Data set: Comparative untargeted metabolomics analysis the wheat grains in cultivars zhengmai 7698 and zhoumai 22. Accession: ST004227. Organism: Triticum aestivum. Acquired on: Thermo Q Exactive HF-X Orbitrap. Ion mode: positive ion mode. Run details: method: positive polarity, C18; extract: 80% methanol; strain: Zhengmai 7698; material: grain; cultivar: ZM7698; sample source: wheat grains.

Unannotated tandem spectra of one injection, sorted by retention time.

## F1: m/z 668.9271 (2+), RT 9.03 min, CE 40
|mz|int|
|:---|:---|
|95.0856|7|
|98.9758|30|
|104.1070|10|
|112.9914|16|
|125.0000|25|
|131.0016|11|
|158.9967|28|
|163.0157|20|
|177.0075|8|
|184.0737|56|
|199.0285|6|
|262.2539|9|
|275.0450|7|
|293.0543|11|
|300.9475|11|
|319.1949|57|
|320.1974|6|
|337.2050|45|
|338.2093|6|
|369.6796|7|
|502.3291|67|
|503.3354|15|
|528.8051|29|
|529.3091|7|
|555.2846|37|
|556.2869|6|
|599.4966|6|
|668.9272|100|

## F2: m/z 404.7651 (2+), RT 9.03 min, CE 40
|mz|int|
|:---|:---|
|57.0706|4|
|67.0550|7|
|69.0706|5|
|81.0705|8|
|95.0864|6|
|123.0443|62|
|124.0477|22|
|131.0018|14|
|147.0311|11|
|149.0124|13|
|156.0357|6|
|215.7835|9|
|278.1459|100|
|278.6476|28|

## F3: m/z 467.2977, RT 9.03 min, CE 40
|mz|int|
|:---|:---|
|51.9197|2|
|51.9229|2|
|51.9259|1|
|51.9284|1|
|64.9776|1|
|158.9268|1|
|194.9351|1|
|232.9267|1|
|250.9361|1|
|262.9232|2|
|300.9584|2|
|467.2929|100|

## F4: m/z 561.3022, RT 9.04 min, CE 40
|mz|int|
|:---|:---|
|62.9822|7|
|90.9772|30|
|104.9927|22|
|116.9924|8|
|119.0080|5|
|135.0028|4|
|137.0185|14|
|154.9417|5|
|216.0567|15|
|220.9349|15|
|259.0789|100|
|281.0610|30|
|288.9220|33|
|299.0716|93|
|300.9726|4|
|325.2115|28|
|356.9077|4|
|474.1971|8|
|561.2993|96|

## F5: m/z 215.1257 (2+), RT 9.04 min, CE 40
|mz|int|
|:---|:---|
|54.8221|3|
|61.0493|3|
|61.7736|3|
|62.3948|5|
|63.0548|3|
|72.5858|3|
|74.0968|11|
|84.9602|8|
|95.0858|3|
|100.8696|3|
|111.0057|4|
|115.6802|3|
|131.0851|4|
|145.1012|8|
|158.9280|8|
|159.1167|6|
|168.9585|5|
|173.1324|6|
|180.0685|3|
|183.0641|5|
|186.9698|5|
|198.7436|4|
|215.1251|100|
|283.2554|3|
|300.9723|9|
|376.9028|3|

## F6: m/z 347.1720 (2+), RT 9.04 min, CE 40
|mz|int|
|:---|:---|
|57.0706|9|
|71.0862|6|
|73.0289|3|
|85.1015|3|
|95.0857|3|
|97.0286|3|
|98.9758|4|
|112.9909|3|
|131.0016|17|
|147.0308|9|
|149.0120|12|
|156.0362|7|
|158.9969|4|
|173.0127|2|
|191.0220|5|
|203.0230|5|
|215.0232|11|
|217.0391|3|
|219.0523|3|
|228.0571|4|
|266.1457|12|
|266.6465|3|
|293.0545|11|
|300.9751|3|
|311.0645|5|
|319.2293|3|
|334.2047|6|
|347.1719|100|

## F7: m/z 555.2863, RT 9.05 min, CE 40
|mz|int|
|:---|:---|
|56.9655|6|
|90.9769|10|
|98.9758|41|
|112.9913|32|
|116.9860|7|
|131.0016|22|
|143.0016|5|
|149.0124|8|
|158.9966|33|
|173.0124|6|
|177.0072|11|
|185.0135|6|
|191.0233|4|
|198.9754|6|
|199.0283|7|
|217.1620|6|
|217.1890|9|
|219.0186|6|
|275.0438|20|
|288.9220|5|
|293.0546|32|
|311.0645|4|
|319.1946|43|
|337.2047|29|
|350.8898|4|
|379.2156|11|
|418.8812|6|
|555.2888|100|

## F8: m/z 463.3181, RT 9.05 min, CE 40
|mz|int|
|:---|:---|
|54.9991|1|
|86.0975|2|
|99.0471|1|
|124.9997|2|
|130.9763|1|
|172.9533|2|
|214.0298|2|
|214.0659|8|
|214.1060|7|
|214.1408|2|
|300.9704|5|
|449.2043|2|
|463.3209|100|

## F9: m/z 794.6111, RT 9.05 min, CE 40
|mz|int|
|:---|:---|
|86.0968|1|
|184.0738|1|
|300.9544|1|
|484.3254|4|
|502.3295|1|
|632.5515|1|
|794.6115|100|

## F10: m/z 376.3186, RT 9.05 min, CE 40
|mz|int|
|:---|:---|
|57.0705|1|
|216.8825|1|
|216.9089|2|
|300.9638|1|
|376.3181|100|

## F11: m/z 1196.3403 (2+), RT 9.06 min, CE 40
|mz|int|
|:---|:---|
|181.5173|10|
|215.4325|100|
|300.9461|17|
|300.9860|15|
|479.4670|8|
|494.1961|9|
|514.8493|9|
|804.5441|40|
|805.5516|24|
|806.5657|24|
|1588.1263|14|
|1646.6995|10|

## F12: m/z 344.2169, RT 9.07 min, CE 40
|mz|int|
|:---|:---|
|90.9772|100|
|276.2298|35|
|300.9747|7|
|344.2195|4|

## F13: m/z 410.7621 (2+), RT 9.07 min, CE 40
|mz|int|
|:---|:---|
|67.0550|5|
|71.0737|6|
|81.0704|6|
|86.0970|41|
|125.0000|14|
|163.0158|16|
|180.9577|5|
|184.0733|5|
|214.6372|5|
|270.6421|5|
|319.1946|100|
|320.1984|16|
|337.2051|68|
|338.2089|11|
|339.2209|5|
|351.2208|5|
|502.3293|70|
|503.3326|15|
|504.3436|6|

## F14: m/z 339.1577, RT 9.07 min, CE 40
|mz|int|
|:---|:---|
|56.9657|3|
|84.9603|19|
|142.9386|39|
|213.9760|2|
|214.0021|5|
|291.1840|3|
|293.1982|6|
|300.9726|2|
|309.1926|5|
|310.2064|3|
|311.2089|35|
|339.1577|100|

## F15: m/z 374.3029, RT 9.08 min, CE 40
|mz|int|
|:---|:---|
|73.0473|2|
|82.9988|1|
|88.0573|1|
|90.9771|1|
|91.0580|1|
|279.9431|1|
|300.9674|2|
|307.3715|1|
|308.3853|1|
|342.1942|1|
|360.0292|1|
|374.3036|100|

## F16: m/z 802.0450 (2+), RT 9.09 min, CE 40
|mz|int|
|:---|:---|
|125.0001|25|
|146.9819|7|
|163.0156|22|
|180.9581|8|
|184.0737|14|
|300.9402|9|
|300.9842|9|
|319.1947|25|
|337.2044|19|
|443.2569|7|
|502.3307|100|
|503.3328|25|
|504.3450|10|
|520.2993|7|
|521.3008|15|
|522.3130|6|
|599.5056|15|
|661.4213|21|
|661.9253|20|
|662.4274|22|
|710.4144|5|
|743.4588|7|
|802.0417|38|
|820.5226|14|
|944.5122|7|
|1100.7545|26|
|1101.7617|15|
|1102.7742|14|

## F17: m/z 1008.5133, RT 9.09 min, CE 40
|mz|int|
|:---|:---|
|94.9287|21|
|96.9264|18|
|181.0085|21|
|212.8906|23|
|296.2670|25|
|300.9597|100|
|301.0187|30|
|320.7422|24|
|410.2837|25|
|526.8197|22|
|717.0901|26|
|804.5577|88|

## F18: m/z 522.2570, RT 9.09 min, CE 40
|mz|int|
|:---|:---|
|124.9378|30|
|142.9483|5|
|184.0738|4|
|198.9745|100|
|216.9865|11|
|461.2047|7|
|522.2572|96|

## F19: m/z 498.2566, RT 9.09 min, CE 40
|mz|int|
|:---|:---|
|58.0660|4|
|90.9772|23|
|124.9378|61|
|142.9482|12|
|158.9642|9|
|167.9799|44|
|176.9929|3|
|185.9906|19|
|198.9751|3|
|226.9520|24|
|236.1495|17|
|300.9711|6|
|437.2047|15|
|455.2170|5|
|480.3719|4|
|498.2567|100|

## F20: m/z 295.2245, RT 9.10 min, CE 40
|mz|int|
|:---|:---|
|84.9604|6|
|90.9772|100|
|158.9642|53|
|226.9520|26|
|248.9011|6|
|295.2233|56|

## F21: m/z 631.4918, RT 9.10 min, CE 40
|mz|int|
|:---|:---|
|71.0054|2|
|106.9025|2|
|134.9345|2|
|286.2434|2|
|300.9718|10|
|314.3817|2|
|319.2262|3|
|571.3604|18|
|572.3587|3|
|585.5322|3|
|631.4999|100|

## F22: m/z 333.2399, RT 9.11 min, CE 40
|mz|int|
|:---|:---|
|56.9655|1|
|84.9603|2|
|123.0444|1|
|128.9530|1|
|135.0028|8|
|137.0221|1|
|147.9202|1|
|214.1804|1|
|236.9659|1|
|264.9622|2|
|300.9699|3|
|301.0760|2|
|301.1414|2|
|333.2401|100|

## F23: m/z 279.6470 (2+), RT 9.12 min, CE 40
|mz|int|
|:---|:---|
|55.0551|11|
|67.0549|22|
|69.0706|16|
|81.0705|29|
|83.0862|12|
|86.0970|15|
|95.0861|32|
|97.1016|9|
|104.1074|25|
|109.1016|18|
|112.9913|13|
|123.1170|10|
|129.5246|33|
|138.5298|15|
|148.5322|23|
|149.0234|12|
|157.5377|35|
|184.0736|28|
|201.0468|12|
|219.0573|13|
|240.0996|15|
|245.2269|13|
|262.2249|21|
|263.2372|21|
|270.6420|12|
|279.6473|100|
|319.1948|18|
|337.2050|11|

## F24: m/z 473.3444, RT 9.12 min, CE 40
|mz|int|
|:---|:---|
|64.9782|7|
|88.9732|1|
|90.9770|3|
|98.9838|1|
|118.0506|1|
|136.9311|3|
|154.9419|3|
|172.9529|3|
|200.9526|8|
|210.9689|2|
|215.8193|7|
|228.9788|2|
|259.1203|1|
|300.9589|2|
|319.1934|1|
|337.2043|1|
|371.0094|1|
|423.3062|1|
|455.1912|2|
|473.3453|100|

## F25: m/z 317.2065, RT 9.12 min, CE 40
|mz|int|
|:---|:---|
|62.9825|36|
|104.9926|3|
|300.9729|4|
|317.2071|100|

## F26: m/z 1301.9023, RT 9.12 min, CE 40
|mz|int|
|:---|:---|
|98.9845|4|
|104.1074|14|
|125.0001|20|
|184.0736|100|
|520.3400|18|
|782.5700|27|
|1301.9048|8|

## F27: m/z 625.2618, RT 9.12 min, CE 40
|mz|int|
|:---|:---|
|56.0036|1|
|62.9825|2|
|75.0643|1|
|86.0970|4|
|117.9720|1|
|168.9546|2|
|198.9662|3|
|203.0091|6|
|205.0554|1|
|217.0927|9|
|217.1182|3|
|233.0675|1|
|262.0826|4|
|270.9863|14|
|300.9655|3|
|319.1945|2|
|337.2031|2|
|345.0229|4|
|512.2857|1|
|523.1721|12|
|524.2429|2|
|625.2633|100|

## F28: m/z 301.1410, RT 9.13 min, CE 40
|mz|int|
|:---|:---|
|245.0784|2|
|301.1410|100|

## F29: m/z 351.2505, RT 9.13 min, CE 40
|mz|int|
|:---|:---|
|56.9656|15|
|90.9771|6|
|110.9758|5|
|319.1944|100|
|320.1983|12|
|337.2049|79|
|338.2083|10|
|351.2543|37|

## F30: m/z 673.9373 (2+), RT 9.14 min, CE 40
|mz|int|
|:---|:---|
|95.0859|11|
|104.1075|100|
|130.8495|10|
|146.9820|61|
|184.0731|16|
|203.0085|49|
|206.0560|13|
|221.6645|22|
|221.6868|20|
|262.0813|52|
|300.9488|17|
|472.6810|11|
|483.2468|60|
|484.2521|13|
|502.3317|29|
|503.3325|14|
|542.3228|83|
|543.3229|28|
|621.4836|15|
|673.9305|21|
|745.4722|29|
|746.4766|16|
|804.5479|65|
|805.5518|39|
|806.5648|16|
|1085.8136|11|
|1156.3854|12|
|1189.3779|13|
